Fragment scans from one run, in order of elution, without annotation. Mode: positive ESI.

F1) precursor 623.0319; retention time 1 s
623.0312 : 1000
558.0154 : 302
541.0057 : 110
540.0038 : 979
477.9856 : 362
475.9898 : 198
457.9806 : 47
455.9828 : 189
415.9667 : 127
413.9705 : 135
393.9642 : 233
353.9472 : 51
351.9544 : 74
331.9440 : 119
291.9275 : 39
290.9183 : 39
289.9316 : 69
269.9243 : 40

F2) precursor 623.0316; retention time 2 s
623.0316 : 1000
558.0153 : 284
541.0081 : 105
540.0042 : 837
477.9855 : 314
475.9893 : 218
457.9774 : 64
455.9831 : 139
415.9675 : 112
413.9696 : 123
395.9589 : 40
393.9634 : 189
353.9488 : 38
351.9511 : 78
331.9448 : 103
291.9265 : 38
290.9155 : 41
289.9316 : 64
287.9355 : 39
269.9240 : 49

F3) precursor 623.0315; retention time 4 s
623.0320 : 1000
558.0144 : 271
541.0071 : 94
540.0035 : 862
477.9850 : 299
475.9902 : 163
457.9813 : 61
455.9823 : 142
415.9659 : 92
413.9713 : 134
393.9645 : 153
353.9484 : 41
351.9508 : 80
331.9426 : 84
289.9307 : 41

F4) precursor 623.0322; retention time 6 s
623.0317 : 1000
558.0154 : 255
541.0062 : 103
540.0035 : 842
477.9849 : 339
475.9895 : 165
457.9778 : 48
455.9820 : 156
415.9651 : 90
413.9698 : 102
393.9646 : 147
351.9521 : 69
331.9453 : 93
289.9319 : 47

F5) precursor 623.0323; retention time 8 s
623.0326 : 1000
558.0161 : 264
541.0050 : 96
540.0037 : 840
478.9840 : 40
477.9868 : 332
475.9897 : 171
457.9799 : 52
455.9839 : 155
415.9660 : 102
413.9712 : 115
393.9642 : 160
351.9503 : 70
331.9432 : 85
289.9296 : 45
269.9250 : 44

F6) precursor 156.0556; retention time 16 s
111.0483 : 68
110.0455 : 1000
95.0331 : 178
94.0203 : 25
93.0175 : 382
83.0316 : 508
82.0236 : 189
81.0155 : 168
68.0188 : 42

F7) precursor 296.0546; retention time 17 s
296.0551 : 85
236.9772 : 167
105.0839 : 62
104.0809 : 1000
86.0682 : 287
71.0420 : 26

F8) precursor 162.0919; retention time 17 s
162.0919 : 1000
104.0164 : 33
103.0679 : 50
103.0127 : 652
102.0649 : 727
85.0003 : 421
84.0161 : 58
60.0498 : 25

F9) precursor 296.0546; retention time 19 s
296.0552 : 87
236.9776 : 218
166.0523 : 83
161.9756 : 38
152.0356 : 26
148.0397 : 77
144.0448 : 30
136.0528 : 28
130.0617 : 26
130.0267 : 65
118.0609 : 101
116.0451 : 97
110.0461 : 45
105.0841 : 26
104.0809 : 1000
104.0441 : 39
102.0288 : 46
97.0006 : 30
86.0679 : 238
84.0528 : 40
72.0507 : 86
71.0410 : 39

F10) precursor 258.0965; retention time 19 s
258.0962 : 61
185.0583 : 33
184.0549 : 599
166.0427 : 139
125.9799 : 21
124.9760 : 1000
124.0154 : 247
105.0847 : 28
104.0810 : 673
98.9574 : 126
86.0683 : 229
71.0426 : 22

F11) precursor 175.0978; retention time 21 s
175.0967 : 39
158.0730 : 26
130.0733 : 162
128.0854 : 24
127.0214 : 23
117.0313 : 29
116.0467 : 162
114.9705 : 22
112.0512 : 75
110.0705 : 38
108.0544 : 23
98.0323 : 69
94.0394 : 28
84.9994 : 23
84.0520 : 112
82.0359 : 29
73.9937 : 46
72.0503 : 113
70.0343 : 1000
68.0180 : 25

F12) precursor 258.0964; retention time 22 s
258.0962 : 54
185.0569 : 21
184.0546 : 573
166.0429 : 130
142.9889 : 23
126.0422 : 51
125.9791 : 21
125.0186 : 21
124.9758 : 1000
124.0152 : 355
112.0250 : 65
105.0839 : 23
104.0808 : 674
98.9574 : 141
86.0680 : 265
84.0522 : 108
71.0422 : 24

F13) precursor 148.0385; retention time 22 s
131.0298 : 29
120.0560 : 124
119.0247 : 317
118.0408 : 54
104.0304 : 51
103.0273 : 189
102.0245 : 31
100.0490 : 43
92.0304 : 103
91.0262 : 572
85.0566 : 48
85.0198 : 37
84.9991 : 43
84.0520 : 465
84.0157 : 1000
73.9935 : 26
71.0392 : 26
65.0081 : 113

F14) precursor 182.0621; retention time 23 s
165.0337 : 23
147.0219 : 67
137.0558 : 44
136.0529 : 530
124.0227 : 24
123.0200 : 422
120.0285 : 39
119.0246 : 556
118.0405 : 68
117.0327 : 23
109.0392 : 40
107.0233 : 170
105.0183 : 50
103.0275 : 33
96.0249 : 22
95.0221 : 414
92.0299 : 54
91.0265 : 1000
77.0092 : 69

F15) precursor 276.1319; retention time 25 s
276.1312 : 66
258.1203 : 242
231.1258 : 86
230.1230 : 861
212.1113 : 323
210.0966 : 63
200.0683 : 224
170.0975 : 69
168.0823 : 59
161.0478 : 248
144.0432 : 103
143.0349 : 76
140.9893 : 119
132.0786 : 592
128.0833 : 126
127.0149 : 64
112.0134 : 145
98.0693 : 78
97.0014 : 69
88.0108 : 127
87.0035 : 99
86.0682 : 1000

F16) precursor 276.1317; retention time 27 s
276.1316 : 65
258.1198 : 207
230.1231 : 642
212.1115 : 295
200.0673 : 102
170.0974 : 56
168.0819 : 52
164.0860 : 61
161.0473 : 178
144.0433 : 148
143.0356 : 116
140.9892 : 65
132.0786 : 628
129.0791 : 50
128.0834 : 82
112.0140 : 115
98.0693 : 53
98.0329 : 94
97.0015 : 69
88.0110 : 108
87.0035 : 102
86.0681 : 1000

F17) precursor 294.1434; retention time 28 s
276.1314 : 213
259.1230 : 53
258.1201 : 457
231.1266 : 102
230.1234 : 1000
212.1117 : 365
210.0956 : 64
168.0819 : 53
164.0867 : 57
161.0478 : 218
144.0432 : 68
143.0356 : 122
132.0787 : 103
128.0832 : 117
127.0150 : 66
112.0141 : 81
98.0696 : 60
97.0015 : 66
88.0111 : 96
87.0032 : 73
86.0681 : 162
84.0522 : 99

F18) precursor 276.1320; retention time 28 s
258.1195 : 169
230.1228 : 741
212.1101 : 364
200.0688 : 190
175.0999 : 86
161.0472 : 182
156.0457 : 110
144.0437 : 221
143.0358 : 117
140.9902 : 88
132.0787 : 612
129.0793 : 91
128.0832 : 100
116.0466 : 95
112.0139 : 147
98.0692 : 116
98.0334 : 169
97.0022 : 109
88.0110 : 101
87.0041 : 115
86.0684 : 1000
84.0518 : 147

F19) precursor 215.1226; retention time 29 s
125.0465 : 25
117.0490 : 51
116.0454 : 1000
110.0463 : 38
85.0007 : 20
84.0525 : 63
72.0507 : 596
70.0348 : 409

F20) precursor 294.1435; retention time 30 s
276.1313 : 230
258.1194 : 463
231.1269 : 87
230.1231 : 1000
212.1115 : 341
210.0963 : 101
166.0518 : 173
165.0340 : 59
161.0480 : 194
152.0357 : 109
143.0358 : 128
136.0529 : 131
132.0783 : 98
128.0835 : 109
127.0144 : 67
122.0472 : 111
112.0137 : 83
97.0014 : 68
88.0111 : 76
87.0034 : 57
86.0680 : 158
84.0521 : 208

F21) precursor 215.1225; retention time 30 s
129.0797 : 24
117.0486 : 40
116.0456 : 1000
110.0461 : 24
84.0520 : 58
72.0506 : 798
70.0347 : 438

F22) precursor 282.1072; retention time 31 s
152.0354 : 138
151.0409 : 22
137.0411 : 61
136.0389 : 1000
135.0076 : 21
129.0785 : 22
121.0594 : 57
120.0562 : 462
119.0112 : 33
110.0458 : 20
103.0276 : 60

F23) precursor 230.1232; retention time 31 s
186.0947 : 30
175.1013 : 27
171.0449 : 53
169.1145 : 26
168.1215 : 59
152.0501 : 32
144.0781 : 102
129.0789 : 104
127.0097 : 26
116.0451 : 25
111.0656 : 22
110.0458 : 81
99.0411 : 45
98.0332 : 25
96.0523 : 21
86.0688 : 70
84.9996 : 1000
84.0522 : 255
84.0152 : 50
72.0501 : 38
70.0345 : 82
69.0027 : 23

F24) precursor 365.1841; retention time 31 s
329.1606 : 183
311.1493 : 109
282.1412 : 103
281.1376 : 1000
231.1263 : 76
230.1241 : 712
213.1118 : 103
212.1120 : 259
196.1173 : 129
194.0991 : 108
185.0784 : 79
168.0819 : 94
168.0462 : 210
166.0660 : 226
164.0863 : 646
138.0330 : 79
136.0536 : 136
128.0841 : 80
127.0093 : 98
120.0558 : 609
110.0464 : 101
86.0680 : 204

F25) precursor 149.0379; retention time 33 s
121.0412 : 21
120.0553 : 31
107.0245 : 33
106.0216 : 26
105.0463 : 23
105.0190 : 363
104.0307 : 76
103.0276 : 1000
102.0208 : 34
95.0221 : 191
93.0423 : 61
91.0267 : 125
84.0515 : 29
84.0165 : 107
79.0248 : 256
78.0125 : 36
77.0087 : 561

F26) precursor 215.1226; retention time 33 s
129.0788 : 29
117.0488 : 50
116.0458 : 1000
86.0659 : 21
84.0519 : 62
83.0278 : 22
72.0501 : 345
71.0391 : 22
70.0348 : 349

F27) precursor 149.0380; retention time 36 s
121.0296 : 40
117.0315 : 38
105.0188 : 263
103.0279 : 1000
102.0211 : 58
95.0222 : 117
93.0419 : 52
91.0265 : 188
84.0514 : 36
84.0153 : 159
80.0272 : 44
79.0252 : 120
78.0156 : 47
77.0083 : 308

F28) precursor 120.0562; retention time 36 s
120.0565 : 209
118.0413 : 70
117.0327 : 22
106.0221 : 49
105.0187 : 417
104.0308 : 168
103.0278 : 1000
102.0201 : 79
96.0235 : 33
95.0226 : 206
93.0428 : 47
93.0277 : 30
92.0297 : 78
91.0265 : 627
80.0205 : 21
78.0124 : 84
77.0092 : 621
65.0060 : 50

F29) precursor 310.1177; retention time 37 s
292.1060 : 298
264.1092 : 557
246.0979 : 310
213.1067 : 215
162.0708 : 162
161.0473 : 195
144.0604 : 186
143.0354 : 128
136.0394 : 427
134.0736 : 97
132.0573 : 720
131.0267 : 99
130.0420 : 161
129.0794 : 113
127.0154 : 105
120.0560 : 1000
116.0461 : 128
112.0148 : 168
105.0434 : 152
103.0268 : 160
91.0268 : 156
70.0347 : 125

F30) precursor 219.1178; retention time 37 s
202.0906 : 62
184.0777 : 74
175.0701 : 71
173.1083 : 121
158.0394 : 311
157.0550 : 192
142.0642 : 91
133.0808 : 37
132.0788 : 366
132.0212 : 343
131.0451 : 30
130.0418 : 366
128.0829 : 68
124.0516 : 272
110.0459 : 50
97.9970 : 84
95.0219 : 64
90.0277 : 58
87.0697 : 43
86.0682 : 1000
84.0510 : 40
60.0124 : 44

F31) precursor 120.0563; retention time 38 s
120.0545 : 53
105.0423 : 58
105.0177 : 120
104.0315 : 62
103.0275 : 1000
102.0210 : 52
95.0217 : 175
93.0287 : 100
91.0271 : 339
77.0100 : 387

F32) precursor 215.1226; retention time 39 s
159.0676 : 21
129.0786 : 45
122.0471 : 25
120.0570 : 29
117.0471 : 49
116.0456 : 1000
110.0448 : 21
103.0289 : 21
86.0683 : 80
84.0516 : 57
83.0318 : 21
72.0510 : 277
71.0388 : 25
70.0352 : 298

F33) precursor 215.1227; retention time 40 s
215.1226 : 35
188.9896 : 26
169.1154 : 22
158.0740 : 21
154.0466 : 20
145.0333 : 21
129.0797 : 52
117.0464 : 44
116.0454 : 1000
110.0456 : 55
86.0686 : 54
84.9295 : 54
84.0512 : 34
72.0499 : 370
71.0363 : 22
70.0345 : 477

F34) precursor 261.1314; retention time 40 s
242.1337 : 146
198.1091 : 49
197.1101 : 310
196.1267 : 91
188.9897 : 131
170.9772 : 110
162.0566 : 46
156.0541 : 49
144.0416 : 66
143.0945 : 83
132.0780 : 288
129.0789 : 78
129.0429 : 82
120.0565 : 67
110.0438 : 45
102.0283 : 161
101.0443 : 45
86.0682 : 1000
84.0522 : 135
84.0156 : 546
83.0318 : 127
72.0512 : 47

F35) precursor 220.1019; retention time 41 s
202.0899 : 87
184.0784 : 79
142.0654 : 78
130.0404 : 46
128.9626 : 34
124.0514 : 237
120.0561 : 1000
116.0096 : 36
115.0137 : 57
114.9898 : 60
113.0346 : 42
110.9505 : 79
105.9851 : 42
103.0282 : 230
97.9966 : 130
96.9754 : 32
96.0529 : 36
95.0215 : 114
93.0420 : 54
90.0269 : 122
86.0684 : 37
69.9979 : 43

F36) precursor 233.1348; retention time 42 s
187.1265 : 60
173.0613 : 77
169.1125 : 44
144.0799 : 72
142.0999 : 60
132.0786 : 159
129.0591 : 21
120.0557 : 214
110.0461 : 31
103.0277 : 43
86.0680 : 246
86.0041 : 49
84.9999 : 1000
84.0517 : 57
84.0161 : 40
74.0299 : 373

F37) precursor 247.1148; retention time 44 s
212.0744 : 58
201.1062 : 140
187.0905 : 68
184.0775 : 46
183.0962 : 59
166.0657 : 233
156.0808 : 153
142.0833 : 50
141.0796 : 863
138.0692 : 64
132.0784 : 359
124.0154 : 131
114.0843 : 45
113.0822 : 489
110.0470 : 95
109.9980 : 390
97.9965 : 62
88.0117 : 378
86.0684 : 1000
85.0106 : 59
84.0516 : 50
69.9981 : 98

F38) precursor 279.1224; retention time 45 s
215.1224 : 72
169.1142 : 63
141.0800 : 90
137.0559 : 66
136.0528 : 1000
119.0245 : 229
118.0398 : 22
116.0458 : 251
113.0819 : 47
91.0264 : 193
70.0343 : 57

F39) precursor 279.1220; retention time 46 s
215.1216 : 31
169.1145 : 44
141.0806 : 49
137.0556 : 69
136.0526 : 1000
129.0789 : 24
119.0241 : 225
116.0457 : 280
114.0295 : 23
113.0819 : 24
110.0447 : 27
91.0264 : 165
86.0682 : 23
70.0344 : 83

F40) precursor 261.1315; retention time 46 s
243.1185 : 59
206.9995 : 25
197.1116 : 314
188.9873 : 40
175.0989 : 35
152.0861 : 38
141.0418 : 51
133.0801 : 27
132.0782 : 472
130.0283 : 25
129.0815 : 50
129.0413 : 26
120.0562 : 51
110.0462 : 39
102.0288 : 291
91.0266 : 27
87.0708 : 36
86.0678 : 570
85.0194 : 57
84.0518 : 45
84.0158 : 1000
70.0338 : 27

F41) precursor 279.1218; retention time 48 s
279.1236 : 20
215.1227 : 24
169.1124 : 25
141.0804 : 40
137.0554 : 66
136.0525 : 1000
129.0782 : 49
120.0553 : 34
120.0280 : 25
119.0246 : 211
116.0458 : 272
114.0300 : 25
110.0461 : 39
91.0267 : 184
86.0676 : 27
84.0524 : 35
84.0156 : 26
70.0342 : 80

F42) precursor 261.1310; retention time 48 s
197.1100 : 274
175.0978 : 56
170.9764 : 69
158.0737 : 57
141.0417 : 73
138.0418 : 45
136.0516 : 46
132.0783 : 314
130.0632 : 46
130.0416 : 71
129.0771 : 94
129.0426 : 83
120.0553 : 99
116.0457 : 89
112.0619 : 54
110.0436 : 130
102.0288 : 272
86.0682 : 608
85.0182 : 63
84.0524 : 195
84.0159 : 1000
70.0378 : 44

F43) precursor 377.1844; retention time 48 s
359.1722 : 58
342.1665 : 51
341.1609 : 260
294.1415 : 50
293.1376 : 373
242.0873 : 72
234.1179 : 44
217.1111 : 92
216.1064 : 1000
215.1223 : 43
199.1027 : 49
198.0953 : 201
184.0777 : 41
180.0834 : 93
154.0645 : 37
150.0701 : 171
129.0785 : 67
120.0559 : 41
116.0460 : 105
110.0448 : 43
86.0673 : 53
84.0526 : 49

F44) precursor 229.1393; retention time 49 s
173.0615 : 34
144.0800 : 94
129.0795 : 30
117.0484 : 54
116.0452 : 750
110.0458 : 63
87.0708 : 36
86.0678 : 1000
85.0001 : 653
84.0523 : 101
72.0506 : 35
70.0346 : 436
69.0399 : 111

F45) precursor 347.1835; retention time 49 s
284.1479 : 307
233.1331 : 346
197.1097 : 282
188.0842 : 493
185.1476 : 320
171.0567 : 537
170.0731 : 296
169.1135 : 295
143.0591 : 1000
141.1152 : 267
138.0327 : 251
132.0791 : 545
129.0783 : 645
129.0426 : 685
126.0307 : 467
120.0567 : 246
110.0453 : 457
86.0674 : 838
84.0521 : 372
84.0164 : 366
74.0299 : 296
72.0505 : 563

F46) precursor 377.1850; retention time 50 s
359.1723 : 73
341.1631 : 350
294.1384 : 106
293.1385 : 428
217.1101 : 88
216.1065 : 1000
215.1212 : 76
201.1051 : 80
199.1009 : 103
198.0942 : 228
197.1118 : 71
180.0830 : 106
150.0696 : 162
136.0515 : 94
133.0371 : 69
132.0798 : 74
129.0775 : 104
116.0456 : 188
97.0014 : 68
86.0682 : 149
84.0531 : 75
70.0346 : 75

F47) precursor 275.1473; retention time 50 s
195.0957 : 28
189.1037 : 40
175.0988 : 31
162.0557 : 239
145.0278 : 58
143.0962 : 39
139.0170 : 67
137.0432 : 65
136.0392 : 1000
132.0779 : 66
130.0264 : 242
129.0783 : 53
120.0569 : 69
119.0101 : 72
116.0457 : 253
110.0461 : 70
98.0024 : 45
97.0016 : 353
86.0682 : 292
84.0521 : 64
84.0158 : 136
70.0347 : 50

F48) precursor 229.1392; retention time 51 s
229.1410 : 79
183.1319 : 21
129.0792 : 23
117.0487 : 34
116.0455 : 1000
110.0465 : 31
87.0717 : 35
86.0681 : 723
84.9998 : 129
84.0524 : 30
71.0388 : 32
70.0347 : 866
69.0393 : 114

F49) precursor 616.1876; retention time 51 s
432.0855 : 105
379.0935 : 263
362.0659 : 314
361.0828 : 114
344.0543 : 74
334.1052 : 149
299.1242 : 143
282.0969 : 218
281.1122 : 179
266.0403 : 77
264.0855 : 139
248.0287 : 121
212.0264 : 94
210.0595 : 146
195.0589 : 192
168.0563 : 136
141.0507 : 74
140.0481 : 977
140.0201 : 65
139.0163 : 604
136.0388 : 1000
97.0014 : 466

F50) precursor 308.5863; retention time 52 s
274.0814 : 87
232.0677 : 29
210.0709 : 20
207.0959 : 34
186.0679 : 41
183.0577 : 29
169.0404 : 42
168.0567 : 44
166.0296 : 65
165.0458 : 26
151.0284 : 21
141.0438 : 69
140.0487 : 76
139.0161 : 220
137.0411 : 58
136.0389 : 1000
129.0784 : 32
120.0563 : 31
98.0027 : 27
97.0014 : 503

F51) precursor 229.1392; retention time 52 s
229.1380 : 26
129.0774 : 32
117.0494 : 45
116.0457 : 1000
87.0714 : 27
86.0681 : 761
84.0523 : 46
72.0500 : 34
71.0381 : 28
70.0346 : 676
69.0389 : 76

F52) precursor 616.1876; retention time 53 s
613.3297 : 105
432.0861 : 86
379.0941 : 156
362.0670 : 295
361.0825 : 116
344.0553 : 78
334.1048 : 116
299.1254 : 128
282.0973 : 215
281.1124 : 154
264.0848 : 150
248.0289 : 87
212.0261 : 96
210.0597 : 121
195.0597 : 200
185.0821 : 73
168.0562 : 109
141.0504 : 115
140.0479 : 1000
139.0163 : 544
136.0388 : 946
97.0014 : 531

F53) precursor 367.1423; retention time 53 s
332.1029 : 250
303.1223 : 128
262.0513 : 172
258.0988 : 174
244.0402 : 593
229.0818 : 437
227.0117 : 315
218.0489 : 137
209.1227 : 185
189.0564 : 124
188.0526 : 1000
183.0725 : 151
168.0611 : 168
164.0981 : 164
156.0590 : 378
146.0382 : 701
144.0588 : 347
132.0578 : 180
130.0422 : 251
129.0782 : 137
120.0564 : 260
110.0458 : 350

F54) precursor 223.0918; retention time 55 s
221.0415 : 35
187.0747 : 22
186.0714 : 190
185.0639 : 171
166.0658 : 65
131.0269 : 28
121.0588 : 63
120.0563 : 1000
108.0424 : 129
107.0336 : 66
103.0280 : 93

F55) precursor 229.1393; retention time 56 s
117.0493 : 36
116.0457 : 1000
87.0706 : 20
86.0681 : 542
72.0505 : 34
71.0379 : 21
70.0345 : 274
69.0393 : 51

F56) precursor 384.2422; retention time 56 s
342.1747 : 57
341.2543 : 57
340.2501 : 416
301.1086 : 37
283.0982 : 52
282.1773 : 153
281.1737 : 1000
279.1576 : 27
188.0514 : 105
185.0795 : 34
155.0603 : 28
146.0373 : 47
136.0533 : 112
129.0786 : 41
127.0084 : 48
120.0560 : 46
116.0459 : 32
113.0461 : 55
110.0457 : 46
95.0333 : 528
86.0687 : 46
70.0344 : 37

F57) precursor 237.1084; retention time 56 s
192.0834 : 100
166.0658 : 109
133.0612 : 35
132.0575 : 339
131.0256 : 36
130.0414 : 63
121.0591 : 65
120.0563 : 1000
119.0489 : 25
117.0325 : 66
107.0230 : 32
105.0441 : 85
103.0275 : 98
84.0524 : 30

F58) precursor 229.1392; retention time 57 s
117.0492 : 38
116.0456 : 1000
86.0680 : 490
70.0346 : 291
69.0392 : 24

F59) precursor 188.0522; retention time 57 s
170.0407 : 75
155.0397 : 58
147.0410 : 26
146.0379 : 331
145.0611 : 21
144.0578 : 232
143.0505 : 683
142.0425 : 230
132.0562 : 23
119.0429 : 55
118.0404 : 1000
117.0336 : 157
116.0344 : 63
115.0291 : 363
91.0266 : 192

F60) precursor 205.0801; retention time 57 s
188.0521 : 119
170.0403 : 173
160.0555 : 22
159.0706 : 147
155.0397 : 36
147.0415 : 55
146.0381 : 865
145.0613 : 28
144.0582 : 373
143.0506 : 420
142.0427 : 202
133.0609 : 23
132.0575 : 250
130.0413 : 145
119.0435 : 64
118.0404 : 1000
117.0334 : 115
116.0339 : 27
115.0291 : 179
91.0266 : 68

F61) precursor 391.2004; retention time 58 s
373.1897 : 60
357.1931 : 60
356.1818 : 41
355.1781 : 240
309.1703 : 135
308.1576 : 44
307.1539 : 264
248.1356 : 52
242.0875 : 63
231.1276 : 103
230.1233 : 1000
229.1396 : 55
216.1072 : 36
212.1120 : 193
196.1150 : 40
194.0994 : 58
184.0781 : 34
164.0871 : 134
150.0704 : 43
128.0832 : 34
116.0455 : 82
86.0679 : 70

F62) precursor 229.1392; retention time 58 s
117.0496 : 31
116.0457 : 1000
86.0680 : 416
70.0345 : 332
69.0386 : 25

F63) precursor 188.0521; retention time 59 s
170.0395 : 165
158.0616 : 30
155.0423 : 66
147.0422 : 59
146.0372 : 314
145.0671 : 26
145.0428 : 24
144.0579 : 295
143.0502 : 659
142.0435 : 274
140.0267 : 25
128.0300 : 27
119.0444 : 81
118.0403 : 1000
117.0342 : 147
116.0356 : 83
115.0297 : 358
91.0266 : 223
90.0168 : 23
86.0324 : 22
79.0271 : 22
70.0359 : 25

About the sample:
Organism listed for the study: Several mushrooms species
Mass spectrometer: impact HD
Extract: methanol
Setting: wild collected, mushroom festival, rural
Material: mushroom fruiting body tissue
Project: Mount Pisgah Mushrooms 2019 Samples
MassIVE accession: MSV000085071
